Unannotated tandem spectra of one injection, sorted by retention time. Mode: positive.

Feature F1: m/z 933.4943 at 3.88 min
m/z (Th)	int
406.2209	1.00
408.2183	0.63
466.2435	0.50
434.2164	0.37
468.2413	0.33
370.2429	0.30
436.2139	0.24
407.2238	0.23
409.2212	0.15
467.2476	0.14
162.0902	0.14
398.2389	0.12
430.2661	0.10
372.2401	0.10

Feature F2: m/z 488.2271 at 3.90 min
m/z (Th)	int
370.2427	1.00
372.2405	0.29
371.2462	0.24
452.2488	0.14
334.2644	0.13
373.2436	0.05
454.2468	0.04

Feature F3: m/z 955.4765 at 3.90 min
m/z (Th)	int
452.2492	1.00
488.2267	0.32
454.2473	0.31
370.2430	0.27
453.2527	0.25
490.2242	0.19
372.2404	0.08
489.2301	0.08
455.2504	0.07
371.2464	0.06
491.2272	0.05
416.2711	0.05

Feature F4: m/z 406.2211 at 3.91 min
m/z (Th)	int
370.2427	1.00
372.2404	0.28
371.2454	0.21
334.2636	0.16
406.2216	0.11
373.2423	0.05

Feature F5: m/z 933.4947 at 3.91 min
m/z (Th)	int
406.2208	1.00
408.2177	0.53
466.2444	0.48
434.2174	0.36
370.2426	0.33
468.2422	0.32
407.2248	0.21
436.2152	0.19
162.0903	0.14
467.2470	0.12
398.2391	0.12
409.2215	0.12
372.2398	0.09
430.2671	0.09

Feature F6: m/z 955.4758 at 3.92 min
m/z (Th)	int
452.2491	1.00
488.2267	0.32
454.2469	0.30
370.2430	0.29
453.2525	0.25
490.2245	0.19
372.2405	0.09
489.2302	0.08
455.2502	0.07
371.2462	0.07
491.2276	0.04

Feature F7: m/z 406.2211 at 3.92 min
m/z (Th)	int
370.2426	1.00
372.2407	0.23
371.2457	0.21
334.2637	0.11
406.2209	0.11

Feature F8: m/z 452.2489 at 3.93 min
m/z (Th)	int
370.2429	1.00
372.2397	0.33
371.2471	0.21
334.2639	0.18
373.2447	0.06
452.2488	0.06
335.2671	0.05

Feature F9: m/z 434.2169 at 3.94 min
m/z (Th)	int
398.2387	1.00
400.2371	0.33
399.2438	0.29
312.2850	0.20
432.3388	0.15
434.2156	0.11
362.2610	0.10
401.2428	0.09
372.2401	0.08
311.2829	0.05
371.2454	0.04

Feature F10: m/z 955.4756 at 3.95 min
m/z (Th)	int
452.2491	1.00
454.2469	0.30
488.2264	0.30
370.2428	0.30
453.2524	0.24
490.2240	0.18
372.2405	0.09
489.2296	0.07
371.2464	0.07
455.2502	0.06
491.2272	0.04

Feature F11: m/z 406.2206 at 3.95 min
m/z (Th)	int
370.2424	1.00
372.2403	0.26
371.2457	0.21
334.2643	0.12
406.2194	0.10

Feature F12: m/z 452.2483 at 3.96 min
m/z (Th)	int
370.2426	1.00
372.2398	0.29
371.2468	0.25
334.2635	0.20
452.2494	0.05
373.2449	0.05
335.2662	0.04

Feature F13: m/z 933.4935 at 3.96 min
m/z (Th)	int
406.2200	1.00
408.2178	0.56
466.2431	0.54
434.2167	0.36
468.2400	0.33
370.2426	0.30
436.2140	0.24
407.2239	0.22
162.0908	0.15
409.2202	0.12
467.2484	0.12
430.2651	0.10
398.2391	0.10
372.2416	0.09

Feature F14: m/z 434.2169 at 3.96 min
m/z (Th)	int
398.2391	1.00
400.2359	0.27
432.3381	0.25
399.2422	0.24
105.0420	0.14
329.1426	0.13
434.2185	0.11
312.2877	0.11
362.2605	0.08
311.2847	0.07
372.2376	0.06
100.0828	0.05
401.2370	0.05
371.2448	0.04

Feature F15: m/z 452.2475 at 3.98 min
m/z (Th)	int
370.2431	1.00
372.2397	0.34
371.2447	0.28
148.0726	0.26
334.2655	0.24
384.2215	0.22
116.0433	0.16
88.0453	0.09
373.2412	0.09
420.1996	0.06
452.2452	0.05
105.0423	0.05

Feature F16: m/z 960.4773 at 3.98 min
m/z (Th)	int
452.2490	1.00
454.2470	0.97
490.2245	0.53
453.2530	0.46
372.2405	0.38
370.2434	0.30
455.2507	0.30
371.2452	0.16
492.2209	0.15
488.2278	0.15
491.2274	0.15
373.2428	0.10
489.2260	0.08
408.2151	0.05

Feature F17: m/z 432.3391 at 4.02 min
m/z (Th)	int
432.3389	1.00
311.2824	0.31
105.0421	0.08
312.2885	0.06
430.3846	0.03
400.3148	0.03
187.0893	0.03
329.1418	0.03
147.0232	0.03
251.0883	0.03
105.0047	0.02
225.0736	0.02
430.3343	0.02
133.0749	0.02

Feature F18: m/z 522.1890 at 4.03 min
m/z (Th)	int
404.2052	1.00
406.2026	0.57
368.2269	0.50
405.2086	0.24
486.2106	0.21
370.2245	0.14
450.2323	0.13
488.2085	0.12
369.2307	0.11
407.2062	0.10
487.2133	0.05

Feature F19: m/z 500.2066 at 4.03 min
m/z (Th)	int
404.2056	1.00
406.2028	0.54
432.2014	0.42
368.2272	0.34
440.1836	0.24
442.1800	0.23
405.2084	0.23
434.1984	0.22
162.0905	0.17
396.2230	0.13
470.1758	0.10
468.1791	0.09
433.2039	0.09
407.2052	0.09

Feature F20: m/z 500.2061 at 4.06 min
m/z (Th)	int
404.2050	1.00
406.2025	0.57
432.2009	0.39
368.2271	0.38
405.2088	0.23
440.1825	0.23
434.1982	0.22
442.1798	0.22
162.0903	0.16
396.2230	0.14
433.2050	0.10
370.2247	0.10
468.1794	0.09
407.2043	0.09

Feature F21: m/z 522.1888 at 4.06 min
m/z (Th)	int
404.2050	1.00
406.2026	0.55
368.2268	0.50
405.2086	0.23
486.2110	0.22
450.2332	0.14
488.2086	0.12
370.2249	0.12
369.2304	0.11
407.2055	0.09
487.2140	0.05
440.1826	0.04
408.2003	0.04

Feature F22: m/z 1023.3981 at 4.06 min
m/z (Th)	int
486.2110	1.00
488.2086	0.58
522.1884	0.44
524.1855	0.38
487.2142	0.23
404.2048	0.22
489.2118	0.13
406.2032	0.12
450.2334	0.12
523.1917	0.11
526.1841	0.10
525.1888	0.09
490.2062	0.07
405.2080	0.05

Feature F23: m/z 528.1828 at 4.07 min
m/z (Th)	int
406.2026	1.00
407.2054	0.67
408.2004	0.65
370.2244	0.44
369.2299	0.24
368.2267	0.23
405.2080	0.23
488.2076	0.20
371.2274	0.19
490.2070	0.15
409.2033	0.15
489.2119	0.14
452.2305	0.12
444.1775	0.07

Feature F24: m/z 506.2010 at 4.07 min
m/z (Th)	int
406.2022	1.00
408.2008	0.68
407.2057	0.64
444.1773	0.46
434.1982	0.41
370.2240	0.28
435.2014	0.27
436.1967	0.27
162.0903	0.21
405.2084	0.20
472.1732	0.19
443.1835	0.18
369.2297	0.16
409.2021	0.14

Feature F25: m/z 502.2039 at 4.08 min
m/z (Th)	int
404.2050	1.00
406.2024	0.59
432.2012	0.41
368.2271	0.38
434.1986	0.25
405.2085	0.23
440.1828	0.22
442.1802	0.20
162.0903	0.18
396.2233	0.14
407.2058	0.14
370.2252	0.11
433.2046	0.10
468.1786	0.09

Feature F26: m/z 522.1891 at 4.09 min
m/z (Th)	int
404.2049	1.00
406.2025	0.55
368.2271	0.50
405.2083	0.23
486.2106	0.20
450.2329	0.13
370.2246	0.13
488.2085	0.12
369.2301	0.11
407.2055	0.09
487.2142	0.05
440.1831	0.04

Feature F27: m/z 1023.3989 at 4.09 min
m/z (Th)	int
486.2112	1.00
488.2088	0.59
522.1888	0.45
524.1860	0.38
487.2144	0.24
404.2051	0.23
489.2116	0.13
406.2027	0.13
450.2335	0.12
523.1915	0.11
526.1837	0.10
525.1891	0.09
490.2075	0.07
405.2086	0.06

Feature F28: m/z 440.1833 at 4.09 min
m/z (Th)	int
404.2038	1.00
406.2013	0.56
368.2260	0.50
405.2082	0.30
440.1824	0.18
370.2237	0.14
407.2050	0.12
369.2314	0.11
408.2038	0.05

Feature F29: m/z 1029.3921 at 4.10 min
m/z (Th)	int
488.2087	1.00
486.2114	0.52
524.1861	0.45
489.2120	0.36
490.2067	0.34
526.1838	0.31
406.2033	0.26
487.2148	0.23
525.1890	0.16
404.2055	0.15
522.1890	0.12
450.2329	0.11
527.1863	0.09
452.2304	0.09

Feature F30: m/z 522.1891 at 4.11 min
m/z (Th)	int
404.2053	1.00
406.2026	0.56
368.2271	0.52
405.2084	0.23
486.2112	0.18
370.2250	0.14
450.2329	0.12
369.2305	0.11
488.2081	0.11
407.2061	0.09
487.2142	0.04
408.2005	0.04

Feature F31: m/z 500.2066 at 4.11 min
m/z (Th)	int
404.2053	1.00
406.2027	0.57
432.2013	0.41
368.2271	0.35
405.2087	0.24
440.1830	0.24
442.1803	0.23
434.1988	0.22
162.0905	0.17
396.2231	0.14
433.2040	0.10
470.1756	0.09
468.1792	0.09
370.2247	0.09

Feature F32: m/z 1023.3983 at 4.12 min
m/z (Th)	int
486.2110	1.00
488.2089	0.56
522.1890	0.43
524.1860	0.37
487.2145	0.25
404.2055	0.22
450.2327	0.13
489.2122	0.13
406.2027	0.12
523.1916	0.11
526.1838	0.09
525.1883	0.09
490.2077	0.08
405.2090	0.05

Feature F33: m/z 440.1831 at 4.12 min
m/z (Th)	int
404.2048	1.00
406.2037	0.49
368.2270	0.48
405.2075	0.28
440.1853	0.18
370.2266	0.16
369.2287	0.10
407.2074	0.07
371.2269	0.05

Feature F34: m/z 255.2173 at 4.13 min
m/z (Th)	int
107.0563	1.00
95.0561	0.90
93.0397	0.89
79.0215	0.88
149.1084	0.85
81.0386	0.77
109.0728	0.75
111.0514	0.61
83.0547	0.60
121.0726	0.60
135.0922	0.56
98.9475	0.42
163.1270	0.39
97.0704	0.39

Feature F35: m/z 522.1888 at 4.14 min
m/z (Th)	int
404.2054	1.00
406.2029	0.55
368.2272	0.51
405.2086	0.23
486.2110	0.20
450.2332	0.13
370.2250	0.13
488.2086	0.11
369.2306	0.11
407.2062	0.09
487.2141	0.04

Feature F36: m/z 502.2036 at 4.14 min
m/z (Th)	int
404.2053	1.00
406.2025	0.59
432.2014	0.40
368.2271	0.33
434.1988	0.24
405.2088	0.23
440.1827	0.22
442.1803	0.19
162.0904	0.17
407.2057	0.13
396.2236	0.12
370.2250	0.10
433.2049	0.09
408.2013	0.09

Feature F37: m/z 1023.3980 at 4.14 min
m/z (Th)	int
486.2112	1.00
488.2089	0.58
522.1888	0.45
524.1860	0.38
487.2145	0.25
404.2052	0.24
489.2116	0.13
406.2031	0.13
450.2337	0.13
523.1922	0.11
526.1835	0.09
525.1891	0.09
490.2074	0.07
405.2088	0.05

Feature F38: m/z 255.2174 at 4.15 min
m/z (Th)	int
121.0767	1.00
149.1091	0.60
135.0926	0.60
107.0577	0.58
83.0545	0.49
97.0703	0.46
79.0232	0.39
81.0371	0.38
69.0364	0.36
95.0558	0.34
93.0383	0.32
139.0875	0.32
109.0731	0.28
111.0545	0.26

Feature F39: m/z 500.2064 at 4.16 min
m/z (Th)	int
404.2052	1.00
406.2030	0.59
368.2272	0.42
432.2014	0.41
405.2085	0.24
434.1990	0.23
440.1831	0.21
442.1808	0.19
162.0903	0.16
396.2233	0.15
370.2260	0.11
433.2041	0.10
407.2058	0.09
468.1793	0.09

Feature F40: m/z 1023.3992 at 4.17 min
m/z (Th)	int
486.2111	1.00
488.2085	0.60
522.1885	0.39
524.1859	0.34
404.2051	0.25
487.2147	0.24
489.2115	0.14
406.2036	0.14
450.2339	0.13
523.1917	0.09
525.1891	0.09
526.1827	0.09
490.2069	0.08
405.2078	0.05

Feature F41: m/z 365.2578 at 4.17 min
m/z (Th)	int
365.2583	1.00
117.0417	0.37
131.0247	0.10
119.0584	0.08
231.0987	0.07
115.0270	0.06
216.0749	0.05
205.0859	0.05
118.0473	0.04
133.0773	0.04
191.0758	0.04
307.1064	0.04
184.1145	0.04

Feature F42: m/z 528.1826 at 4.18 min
m/z (Th)	int
406.2023	1.00
408.2012	0.67
407.2069	0.65
370.2233	0.47
369.2289	0.23
368.2274	0.22
405.2084	0.20
371.2278	0.19
488.2080	0.17
409.2019	0.13
490.2051	0.11
452.2335	0.11
489.2122	0.11
444.1781	0.08

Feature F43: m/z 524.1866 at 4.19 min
m/z (Th)	int
404.2053	1.00
406.2034	0.63
368.2272	0.55
405.2092	0.25
370.2256	0.19
486.2105	0.16
407.2050	0.15
369.2300	0.13
450.2329	0.11
408.1996	0.10
488.2089	0.10
371.2290	0.04

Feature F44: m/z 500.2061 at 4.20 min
m/z (Th)	int
404.2040	1.00
406.2025	0.64
432.2002	0.41
348.2814	0.40
368.2269	0.39
370.2410	0.38
384.2587	0.37
440.1826	0.28
405.2101	0.23
434.1942	0.21
430.2881	0.20
442.1789	0.18
162.0909	0.16
466.2628	0.16

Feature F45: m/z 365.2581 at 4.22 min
m/z (Th)	int
365.2574	1.00
117.0421	0.32
131.0238	0.27
119.0600	0.21
133.0390	0.06
217.0834	0.06
105.0425	0.06
231.1016	0.06
118.0472	0.06
193.0824	0.06
284.2822	0.05
159.0950	0.05
132.0280	0.05
221.0757	0.04

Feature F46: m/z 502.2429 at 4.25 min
m/z (Th)	int
384.2587	1.00
386.2556	0.29
385.2609	0.24
466.2652	0.24
370.2431	0.22
348.2809	0.16
467.2651	0.07
404.2040	0.07
372.2410	0.06
468.2620	0.06
387.2601	0.06
349.2820	0.06
371.2466	0.05

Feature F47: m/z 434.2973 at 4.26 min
m/z (Th)	int
434.2978	1.00
336.2804	0.15
372.2599	0.09
400.2522	0.05
374.2567	0.05
364.2762	0.04
337.2836	0.03
373.2616	0.03
105.0048	0.02
162.0889	0.02
432.3407	0.02
365.2761	0.02
402.2617	0.02
403.2598	0.02

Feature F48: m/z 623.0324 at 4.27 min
m/z (Th)	int
623.0318	1.00
540.0040	0.88
477.9856	0.36
558.0147	0.29
393.9634	0.21
475.9895	0.20
455.9818	0.18
413.9702	0.14
415.9662	0.13
331.9440	0.11
541.0059	0.10
351.9517	0.09
289.9316	0.06
457.9799	0.05

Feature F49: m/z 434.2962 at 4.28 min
m/z (Th)	int
434.2979	1.00
372.2580	0.83
336.2800	0.51
400.2537	0.28
374.2567	0.25
373.2613	0.19
364.2758	0.15
337.2823	0.12
162.0910	0.10
402.2532	0.08
375.2592	0.08
401.2603	0.07
365.2809	0.05
102.0630	0.04

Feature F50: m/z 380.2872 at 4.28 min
m/z (Th)	int
173.1114	1.00
185.1128	0.31
253.1813	0.31
364.3510	0.28
380.2886	0.27
83.0524	0.24
155.0611	0.16
131.0614	0.15
211.1318	0.14
159.0934	0.14
133.0744	0.13
255.1961	0.10
174.1163	0.09
109.0738	0.09

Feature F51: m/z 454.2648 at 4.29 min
m/z (Th)	int
372.2578	1.00
336.2796	0.61
374.2564	0.33
373.2610	0.24
337.2840	0.14
418.2867	0.06
375.2589	0.05
454.2639	0.04

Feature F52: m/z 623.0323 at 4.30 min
m/z (Th)	int
623.0314	1.00
540.0039	0.92
477.9850	0.36
558.0153	0.31
393.9638	0.21
475.9899	0.20
455.9824	0.18
413.9708	0.14
415.9664	0.11
331.9439	0.11
541.0061	0.10
351.9506	0.08
289.9303	0.06
457.9790	0.05

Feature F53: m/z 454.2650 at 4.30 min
m/z (Th)	int
372.2579	1.00
336.2801	0.71
374.2559	0.34
373.2614	0.28
337.2834	0.18
418.2859	0.08
375.2592	0.05
454.2637	0.05

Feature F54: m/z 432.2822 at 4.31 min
m/z (Th)	int
372.2581	1.00
336.2800	0.78
400.2545	0.37
374.2560	0.32
364.2762	0.27
373.2615	0.24
337.2827	0.16
162.0902	0.14
402.2519	0.12
401.2582	0.09
102.0622	0.08
365.2805	0.08
144.0780	0.07
375.2586	0.05

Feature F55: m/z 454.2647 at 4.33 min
m/z (Th)	int
372.2584	1.00
336.2802	0.80
374.2560	0.35
373.2618	0.27
337.2832	0.17
418.2868	0.07
375.2592	0.05
454.2646	0.04

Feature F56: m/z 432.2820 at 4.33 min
m/z (Th)	int
372.2585	1.00
336.2803	0.76
400.2545	0.39
374.2567	0.31
364.2761	0.28
373.2620	0.24
337.2831	0.17
162.0905	0.16
402.2514	0.12
401.2577	0.09
102.0623	0.08
144.0783	0.06
365.2797	0.06
432.2804	0.05

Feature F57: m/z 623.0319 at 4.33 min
m/z (Th)	int
623.0316	1.00
540.0040	0.88
477.9853	0.32
558.0149	0.26
393.9637	0.18
475.9897	0.18
455.9833	0.15
413.9706	0.12
415.9660	0.11
541.0067	0.10
331.9434	0.09
351.9516	0.07
457.9793	0.06
289.9307	0.05

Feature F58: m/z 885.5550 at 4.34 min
m/z (Th)	int
454.2645	1.00
418.2870	0.79
372.2586	0.48
456.2623	0.29
455.2682	0.25
336.2802	0.22
419.2903	0.20
374.2565	0.13
373.2621	0.10
457.2659	0.06
337.2833	0.05

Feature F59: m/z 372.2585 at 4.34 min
m/z (Th)	int
372.2587	1.00
336.2800	0.87
337.2827	0.16
98.0303	0.03

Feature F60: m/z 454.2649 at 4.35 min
m/z (Th)	int
336.2801	1.00
372.2583	0.78
374.2561	0.27
337.2832	0.24
373.2620	0.20
418.2863	0.09

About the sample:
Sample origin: Lyngbya sp.
Instrument: impact HD
Material: cyanobacterial biomass
Setting: Papua New Guinea
Extract: dichloromethane-methanol (2:1)
Shrimp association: shrimp
Latitude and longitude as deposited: 4.27 S, 152.34 E
Title: Moorena bouillonii extracts
MassIVE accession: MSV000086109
